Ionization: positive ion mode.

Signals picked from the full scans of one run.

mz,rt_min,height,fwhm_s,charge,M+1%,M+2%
586.901,7.82,2.8e3,4,2,68,-
368.285,7.82,8.4e3,3,2,62,-
362.236,7.82,7.7e3,5,-,-,-
481.206,7.82,7.1e3,3,1,23,31
577.915,7.82,5.8e3,4,1,27,-
363.304,7.82,5.4e3,3,-,-,-
540.448,7.82,4.8e3,3,-,-,-
415.215,7.82,4.2e3,4,-,-,-
458.241,7.82,4.1e3,4,-,-,-
321.209,7.82,3.9e3,3,-,-,-
218.641,7.82,3.8e3,5,-,-,-
545.400,7.82,3.4e3,3,-,-,-
541.174,7.82,3.2e3,4,1,55,27
198.629,7.82,2.9e3,4,-,-,-
546.425,7.82,2.5e3,1,-,-,-
283.261,7.83,1.6e4,2,1,20,-
554.421,7.83,1.3e4,3,2,74,-
385.261,7.83,1.1e4,3,2,47,-
425.276,7.83,9.7e3,4,1,38,-
386.257,7.83,5.2e3,3,2,43,-
228.625,7.83,3.3e3,3,-,-,-
452.223,7.83,3.2e3,4,1,40,-
797.533,7.83,3.1e3,2,-,-,-
207.116,7.83,3.1e3,2,-,-,-
135.116,7.83,2.9e3,3,-,-,-
549.409,7.83,2.8e3,4,2,58,-
822.470,7.83,7.0e3,3,1,45,-
227.627,7.83,6.9e3,4,2,32,-
765.540,7.83,6.0e3,3,-,-,-
766.546,7.83,5.0e3,6,-,-,-
764.529,7.83,3.4e3,20,-,-,-
220.023,7.83,3.4e3,23,-,-,-
628.536,7.83,3.1e3,15,-,-,-
713.445,7.84,6.7e3,22,-,-,-
743.559,7.84,3.9e3,3,-,-,-
578.417,7.84,6.4e3,7,-,-,-
701.500,7.84,4.8e3,3,-,-,-
790.541,7.84,4.3e3,5,-,-,-
501.376,7.85,4.3e3,3,1,36,-
496.420,7.85,3.8e3,3,-,-,-
512.502,7.85,1.5e4,5,1,30,6
289.250,7.85,5.4e3,3,-,-,-
366.187,7.85,4.7e3,3,-,-,-
438.505,7.85,2.6e3,3,-,-,-
351.228,7.86,1.5e4,3,1,19,-
573.436,7.86,4.1e3,4,1,38,-
220.026,7.86,3.4e3,3,-,-,-
419.213,7.86,3.0e3,4,-,-,-
742.548,7.86,2.5e3,4,-,-,-
345.211,7.87,5.2e3,4,-,-,-
457.349,7.87,5.0e3,3,1,32,-
559.130,7.87,1.3e4,3,1,43,32
371.100,7.87,1.1e4,2,1,30,23
355.068,7.87,8.4e3,3,1,34,-
236.070,7.87,4.3e3,9,-,-,-
248.059,7.87,3.8e3,6,-,-,-
98.961,7.88,1.5e4,23,-,-,-
414.271,7.88,2.7e3,5,-,-,-
91.505,7.89,1.2e4,23,-,-,-
165.989,7.89,8.7e3,95,-,-,-
731.542,7.89,3.4e3,7,-,-,-
794.599,7.90,3.1e3,7,1,44,-
747.598,7.90,3.6e3,3,-,-,-
100.956,7.91,5.6e3,24,-,-,-
167.986,7.91,3.6e3,21,-,-,-
100.510,7.91,4.3e3,23,-,-,-
744.565,7.91,3.2e3,4,-,-,-
186.981,7.92,6.9e3,22,-,-,-
865.526,7.92,2.6e3,12,-,-,-
140.995,7.92,1.3e4,25,-,-,-
560.410,7.92,3.3e3,5,-,-,-
258.133,7.92,2.7e3,3,-,-,-
445.335,7.93,4.1e3,50,-,-,-
69.994,7.93,3.0e3,23,-,-,-
142.988,7.93,5.7e3,22,-,-,-
229.142,7.93,5.5e3,3,-,-,-
145.954,7.93,4.0e3,23,-,-,-
118.122,7.94,1.0e4,10,-,-,-
99.513,7.94,9.7e3,24,-,-,-
220.026,7.94,3.5e3,2,-,-,-
399.770,7.94,2.8e3,13,-,-,-
258.130,7.94,2.8e3,6,-,-,-
384.310,7.95,3.6e3,11,-,-,-
460.269,7.95,3.4e3,12,-,-,-
560.418,7.95,3.7e3,5,-,-,-
894.562,7.95,2.9e3,31,-,-,-
604.436,7.95,2.6e3,10,-,-,-
143.959,7.96,9.5e3,23,-,-,-
428.335,7.96,8.7e3,11,-,-,-
516.389,7.96,4.6e3,13,-,-,-
909.528,7.96,2.4e3,12,-,-,-
472.363,7.97,7.5e3,11,1,32,-
836.664,7.97,3.1e3,6,-,-,-
769.572,7.97,2.6e3,2,-,-,-
217.104,7.98,6.4e3,2,-,-,-
247.167,7.98,4.0e3,12,-,-,-
190.107,7.98,2.6e3,8,-,-,-
284.910,7.98,3.4e3,22,-,-,-
794.586,7.98,3.1e3,2,-,-,-
865.517,7.98,2.9e3,4,-,-,-
